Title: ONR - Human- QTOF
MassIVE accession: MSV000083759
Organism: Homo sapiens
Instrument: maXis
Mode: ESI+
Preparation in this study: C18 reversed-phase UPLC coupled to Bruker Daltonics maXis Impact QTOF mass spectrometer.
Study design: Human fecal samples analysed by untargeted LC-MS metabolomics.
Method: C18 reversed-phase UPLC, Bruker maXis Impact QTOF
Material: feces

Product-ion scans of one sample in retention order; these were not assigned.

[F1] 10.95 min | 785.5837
m/z (Th)	Abundance
785.584	1.00
785.960	0.01
786.055	0.01

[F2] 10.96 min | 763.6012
m/z (Th)	Abundance
199.172	0.05
227.203	0.99
228.207	0.15
255.235	1.00
256.238	0.19
283.266	0.07

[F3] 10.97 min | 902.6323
m/z (Th)	Abundance
899.653	0.69
900.655	0.46
902.631	1.00

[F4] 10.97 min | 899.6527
m/z (Th)	Abundance
117.092	0.01
157.106	0.01
175.132	0.01
199.171	0.01
200.174	0.01
227.203	0.02
233.176	0.01
255.160	0.01
309.282	0.01
310.292	0.01
829.602	0.01
830.614	0.01
897.468	0.01
899.654	1.00

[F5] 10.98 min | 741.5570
m/z (Th)	Abundance
741.557	1.00

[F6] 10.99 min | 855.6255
m/z (Th)	Abundance
101.061	0.02
171.141	0.01
199.172	0.01
227.205	0.01
255.235	0.01
309.282	0.01
310.285	0.01
311.298	0.01
785.583	0.01
855.626	1.00

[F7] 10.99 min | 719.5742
m/z (Th)	Abundance
227.203	1.00
228.207	0.17
255.235	1.00
256.238	0.20

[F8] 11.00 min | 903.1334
m/z (Th)	Abundance
117.092	0.01
899.654	0.19
900.656	0.12
903.132	1.00

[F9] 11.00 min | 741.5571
m/z (Th)	Abundance
741.557	1.00
741.922	0.01
742.015	0.01

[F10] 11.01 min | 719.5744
m/z (Th)	Abundance
199.172	0.06
227.203	0.99
228.207	0.16
255.235	1.00
256.238	0.19
283.267	0.06

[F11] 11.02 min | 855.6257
m/z (Th)	Abundance
101.062	0.01
199.173	0.01
200.178	0.01
853.633	0.01
855.625	1.00

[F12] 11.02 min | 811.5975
m/z (Th)	Abundance
131.109	0.01
171.140	0.01
199.171	0.01
227.203	0.01
255.234	0.01
311.297	0.01
811.599	1.00

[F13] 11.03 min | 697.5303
m/z (Th)	Abundance
697.530	1.00

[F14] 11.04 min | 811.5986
m/z (Th)	Abundance
131.108	0.01
189.151	0.01
255.234	0.01
808.064	0.01
808.563	0.01
811.599	1.00

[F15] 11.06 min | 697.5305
m/z (Th)	Abundance
697.530	1.00
697.883	0.01

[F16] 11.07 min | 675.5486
m/z (Th)	Abundance
199.172	0.06
227.203	0.94
228.206	0.16
255.235	1.00
256.238	0.16
283.267	0.07
673.458	0.03

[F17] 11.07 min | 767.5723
m/z (Th)	Abundance
227.203	0.01
255.235	0.01
764.534	0.01
767.572	1.00

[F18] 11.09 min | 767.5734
m/z (Th)	Abundance
727.512	0.01
767.573	1.00

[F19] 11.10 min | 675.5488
m/z (Th)	Abundance
171.140	0.03
199.172	0.08
227.203	1.00
228.206	0.15
255.235	0.97
256.238	0.17
283.267	0.09
311.297	0.05
673.456	0.04

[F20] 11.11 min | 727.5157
m/z (Th)	Abundance
723.544	0.13
724.549	0.66
725.554	0.21
727.515	1.00

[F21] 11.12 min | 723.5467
m/z (Th)	Abundance
173.156	0.01
311.297	0.01
720.515	0.01
721.499	0.01
723.547	1.00

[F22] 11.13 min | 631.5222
m/z (Th)	Abundance
199.171	0.06
227.203	0.93
228.206	0.15
255.235	1.00
256.238	0.17
283.266	0.09
628.768	0.04
629.097	0.05
629.430	0.28
629.932	0.12

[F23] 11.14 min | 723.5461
m/z (Th)	Abundance
720.505	0.01
721.491	0.01
721.521	0.01
723.546	1.00

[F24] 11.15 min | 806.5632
m/z (Th)	Abundance
157.123	0.01
227.203	0.01
283.264	0.01
745.572	0.01
746.572	0.01
802.608	0.01
803.041	0.01
803.546	0.01
803.606	0.02
804.036	0.01
804.542	0.01
804.623	0.01
806.563	1.00

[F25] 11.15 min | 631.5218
m/z (Th)	Abundance
171.141	0.05
199.172	0.07
227.203	0.91
228.207	0.14
255.235	1.00
256.239	0.20
283.266	0.08
311.301	0.05
628.765	0.12
629.100	0.16
629.431	0.37
629.769	0.04
629.931	0.20

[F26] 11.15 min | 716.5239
m/z (Th)	Abundance
81.031	0.14
115.114	0.42
117.094	0.23
173.155	1.00
199.172	0.42
227.204	0.17
231.199	0.27
309.282	0.18
339.273	0.20
371.245	0.16
414.304	0.62
429.285	0.17
713.521	0.62
714.526	0.31

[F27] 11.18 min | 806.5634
m/z (Th)	Abundance
157.125	0.01
227.203	0.01
745.571	0.01
802.598	0.01
803.042	0.01
803.532	0.01
803.591	0.01
803.647	0.01
804.568	0.01
806.562	1.00

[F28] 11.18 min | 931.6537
m/z (Th)	Abundance
117.095	0.01
175.133	0.01
186.124	0.01
233.178	0.01
929.608	0.01
930.090	0.01
931.653	1.00

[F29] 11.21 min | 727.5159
m/z (Th)	Abundance
99.081	0.01
173.152	0.01
227.201	0.01
255.213	0.02
311.302	0.01
628.531	0.01
723.545	0.03
723.997	0.01
724.549	0.16
725.163	0.01
725.557	0.13
725.836	0.01
725.966	0.01
727.515	1.00

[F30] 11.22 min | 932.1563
m/z (Th)	Abundance
117.093	0.01
175.135	0.01
186.126	0.01
215.146	0.01
929.628	0.01
929.694	0.01
930.636	0.02
932.155	1.00

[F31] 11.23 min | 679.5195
m/z (Th)	Abundance
311.312	0.01
395.266	0.01
676.480	0.04
676.799	0.01
677.133	0.01
677.489	0.03
677.794	0.01
679.520	1.00

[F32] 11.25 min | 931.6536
m/z (Th)	Abundance
117.096	0.01
175.136	0.01
215.146	0.01
851.594	0.01
927.673	0.01
928.612	0.01
928.677	0.01
930.137	0.01
931.653	1.00

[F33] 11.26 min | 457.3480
m/z (Th)	Abundance
289.155	0.13
454.443	0.05
457.347	1.00

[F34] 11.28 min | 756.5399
m/z (Th)	Abundance
173.153	0.01
590.483	0.01
753.522	0.01
753.576	0.01
754.022	0.01
754.519	0.01
754.596	0.01
755.011	0.01
756.537	1.00

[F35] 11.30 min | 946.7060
m/z (Th)	Abundance
101.059	0.01
946.705	1.00

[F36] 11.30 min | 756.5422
m/z (Th)	Abundance
227.208	0.01
255.244	0.01
753.507	0.01
753.551	0.02
756.545	1.00

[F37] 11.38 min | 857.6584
m/z (Th)	Abundance
62.543	0.04
857.657	1.00

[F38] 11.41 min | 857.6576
m/z (Th)	Abundance
857.657	1.00

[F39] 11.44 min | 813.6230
m/z (Th)	Abundance
813.623	1.00

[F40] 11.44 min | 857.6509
m/z (Th)	Abundance
227.209	0.01
857.650	1.00

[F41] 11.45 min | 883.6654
m/z (Th)	Abundance
813.634	0.01
880.633	0.08
881.128	0.11
881.636	0.05
882.059	0.01
882.137	0.04
883.668	1.00

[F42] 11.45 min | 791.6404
m/z (Th)	Abundance
184.078	0.07
227.206	0.88
228.209	0.17
255.237	0.65
256.243	0.10
283.269	1.00
284.274	0.18

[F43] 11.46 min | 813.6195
m/z (Th)	Abundance
813.620	1.00

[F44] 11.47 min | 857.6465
m/z (Th)	Abundance
227.204	0.01
309.286	0.01
857.646	1.00

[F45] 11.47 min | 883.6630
m/z (Th)	Abundance
227.205	0.01
813.615	0.01
880.623	0.10
881.124	0.11
881.623	0.05
882.127	0.02
883.662	1.00

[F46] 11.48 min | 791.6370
m/z (Th)	Abundance
184.076	0.12
199.174	0.07
227.204	0.93
228.209	0.16
255.237	0.56
256.240	0.12
283.268	1.00
284.272	0.17
311.301	0.06
789.543	0.04

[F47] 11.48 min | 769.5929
m/z (Th)	Abundance
769.592	1.00

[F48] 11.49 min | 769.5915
m/z (Th)	Abundance
769.592	1.00

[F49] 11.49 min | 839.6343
m/z (Th)	Abundance
835.587	0.01
836.088	0.02
836.591	0.02
837.098	0.01
839.634	1.00

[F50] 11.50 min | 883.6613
m/z (Th)	Abundance
227.204	0.01
813.615	0.01
880.622	0.15
881.125	0.17
881.624	0.10
882.125	0.04
883.661	1.00

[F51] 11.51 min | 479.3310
m/z (Th)	Abundance
98.986	0.24
124.940	0.16
142.951	0.02
311.144	0.15
312.141	0.03
329.151	0.02
476.424	0.03
477.284	0.02
477.437	0.04
479.329	1.00

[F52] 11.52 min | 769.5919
m/z (Th)	Abundance
769.592	1.00

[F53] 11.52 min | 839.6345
m/z (Th)	Abundance
227.203	0.01
836.091	0.01
836.595	0.01
839.634	1.00

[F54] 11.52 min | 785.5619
m/z (Th)	Abundance
184.077	0.02
227.203	0.01
309.283	0.01
781.607	0.01
782.597	0.01
783.593	0.02
785.562	1.00

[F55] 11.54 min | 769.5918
m/z (Th)	Abundance
769.592	1.00

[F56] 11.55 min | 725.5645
m/z (Th)	Abundance
725.565	1.00

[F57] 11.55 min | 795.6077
m/z (Th)	Abundance
795.607	1.00

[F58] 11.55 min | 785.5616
m/z (Th)	Abundance
115.114	0.01
184.077	0.01
227.204	0.02
309.284	0.02
781.593	0.01
782.596	0.02
783.603	0.01
785.561	1.00

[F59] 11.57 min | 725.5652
m/z (Th)	Abundance
725.565	1.00

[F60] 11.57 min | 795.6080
m/z (Th)	Abundance
795.608	1.00

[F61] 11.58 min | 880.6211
m/z (Th)	Abundance
131.111	0.01
193.131	0.01
652.458	0.01
877.589	0.01
878.608	0.01
878.702	0.01
880.622	1.00

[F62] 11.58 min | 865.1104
m/z (Th)	Abundance
131.108	0.01
157.126	0.01
164.112	0.01
189.149	0.01
429.290	0.01
785.565	0.01
795.602	0.01
862.073	0.01
862.596	0.01
862.911	0.01
863.576	0.01
865.111	1.00

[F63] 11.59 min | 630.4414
m/z (Th)	Abundance
255.231	0.01
479.322	0.01
562.526	0.03
627.500	0.04
628.550	0.01
630.440	1.00

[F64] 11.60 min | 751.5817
m/z (Th)	Abundance
748.536	0.01
751.582	1.00

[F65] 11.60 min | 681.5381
m/z (Th)	Abundance
679.473	0.01
679.561	0.02
679.984	0.01
681.539	1.00

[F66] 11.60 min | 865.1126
m/z (Th)	Abundance
131.108	0.01
157.125	0.01
785.561	0.01
786.060	0.01
844.073	0.01
861.539	0.01
861.586	0.01
862.610	0.01
865.112	1.00

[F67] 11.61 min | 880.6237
m/z (Th)	Abundance
874.384	0.01
876.677	0.01
877.586	0.02
877.652	0.02
878.091	0.02
879.096	0.02
880.624	1.00

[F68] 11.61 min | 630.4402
m/z (Th)	Abundance
357.295	0.01
385.258	0.02
562.528	0.02
627.487	0.05
628.509	0.02
630.441	1.00

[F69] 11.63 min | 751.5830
m/z (Th)	Abundance
751.582	1.00

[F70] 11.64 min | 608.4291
m/z (Th)	Abundance
264.273	0.03
279.239	0.02
340.372	0.02
349.258	0.02
485.442	0.03
545.465	0.06
546.473	0.02
592.613	0.02
604.495	0.04
605.424	0.05
605.503	0.50
606.436	0.04
606.502	0.15
608.430	1.00

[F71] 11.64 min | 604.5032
m/z (Th)	Abundance
264.274	0.03
334.251	0.03
348.248	0.02
362.273	0.04
545.459	0.05
546.475	0.03
558.537	0.02
601.422	0.12
601.934	0.05
602.422	0.04
602.511	0.02
604.501	1.00

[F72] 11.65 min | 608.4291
m/z (Th)	Abundance
164.922	0.02
264.269	0.03
283.275	0.02
340.364	0.03
545.464	0.05
546.453	0.02
605.498	0.41
606.424	0.03
606.504	0.12
608.428	1.00

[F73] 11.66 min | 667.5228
m/z (Th)	Abundance
283.269	0.02
523.484	0.09
524.480	0.02
664.449	0.08
665.466	0.07
665.552	0.08
665.966	0.06
667.524	1.00

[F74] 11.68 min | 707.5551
m/z (Th)	Abundance
704.508	0.01
707.554	1.00

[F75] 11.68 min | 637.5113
m/z (Th)	Abundance
283.265	0.01
311.293	0.01
634.520	0.01
635.461	0.01
637.511	1.00

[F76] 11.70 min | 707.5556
m/z (Th)	Abundance
704.510	0.01
707.555	1.00

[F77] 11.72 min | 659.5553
m/z (Th)	Abundance
122.027	0.12
227.205	0.94
228.208	0.11
255.238	0.34
283.268	1.00
284.272	0.12
311.301	0.12
326.276	0.21
358.248	0.47
359.253	0.10
523.480	0.15
656.454	0.10
657.463	0.35
657.958	0.08

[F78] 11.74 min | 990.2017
m/z (Th)	Abundance
175.133	0.01
233.178	0.01
910.141	0.02
987.647	0.01
988.169	0.02
988.630	0.01
988.690	0.02
990.202	1.00

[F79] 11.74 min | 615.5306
m/z (Th)	Abundance
109.104	0.06
227.204	0.79
228.211	0.07
255.236	0.62
256.241	0.12
283.268	1.00
284.269	0.13
311.296	0.05
479.332	0.06
613.353	0.24
613.439	0.19
613.522	0.08
613.941	0.05

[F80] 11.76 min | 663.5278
m/z (Th)	Abundance
523.479	0.01
660.485	0.02
661.494	0.01
663.528	1.00

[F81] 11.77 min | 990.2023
m/z (Th)	Abundance
909.638	0.02
986.646	0.01
988.680	0.01
990.201	1.00

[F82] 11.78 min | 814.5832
m/z (Th)	Abundance
173.154	0.01
501.320	0.01
529.341	0.01
811.050	0.02
811.602	0.19
812.041	0.01
812.605	0.12
813.056	0.01
814.584	1.00

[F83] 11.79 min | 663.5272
m/z (Th)	Abundance
523.479	0.01
660.485	0.02
661.486	0.01
663.527	1.00

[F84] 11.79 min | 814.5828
m/z (Th)	Abundance
173.159	0.01
501.302	0.01
529.340	0.01
585.412	0.01
667.452	0.01
810.586	0.01
811.044	0.01
811.607	0.14
812.065	0.01
812.608	0.09
813.070	0.01
814.582	1.00

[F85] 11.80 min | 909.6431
m/z (Th)	Abundance
905.615	0.01
909.642	1.00

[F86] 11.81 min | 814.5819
m/z (Th)	Abundance
173.157	0.01
501.314	0.01
585.403	0.01
811.050	0.01
811.604	0.08
812.607	0.04
813.071	0.01
814.582	1.00

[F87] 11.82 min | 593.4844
m/z (Th)	Abundance
283.268	0.01
590.443	0.01
591.378	0.01
591.422	0.01
593.484	1.00

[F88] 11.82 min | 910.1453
m/z (Th)	Abundance
896.579	0.01
907.128	0.01
908.635	0.02
910.145	1.00

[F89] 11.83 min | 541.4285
m/z (Th)	Abundance
266.290	0.04
273.183	0.06
274.188	0.04
284.300	0.09
287.200	1.00
288.204	0.26
299.201	0.09
522.531	0.04
523.529	0.03
541.431	0.22

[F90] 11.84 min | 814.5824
m/z (Th)	Abundance
173.156	0.01
811.603	0.03
812.602	0.02
814.582	1.00

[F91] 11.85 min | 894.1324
m/z (Th)	Abundance
131.110	0.01
177.120	0.01
189.151	0.01
814.580	0.02
815.079	0.02
815.578	0.01
890.619	0.01
891.108	0.01
891.613	0.01
891.654	0.02
892.115	0.01
892.624	0.01
894.130	1.00
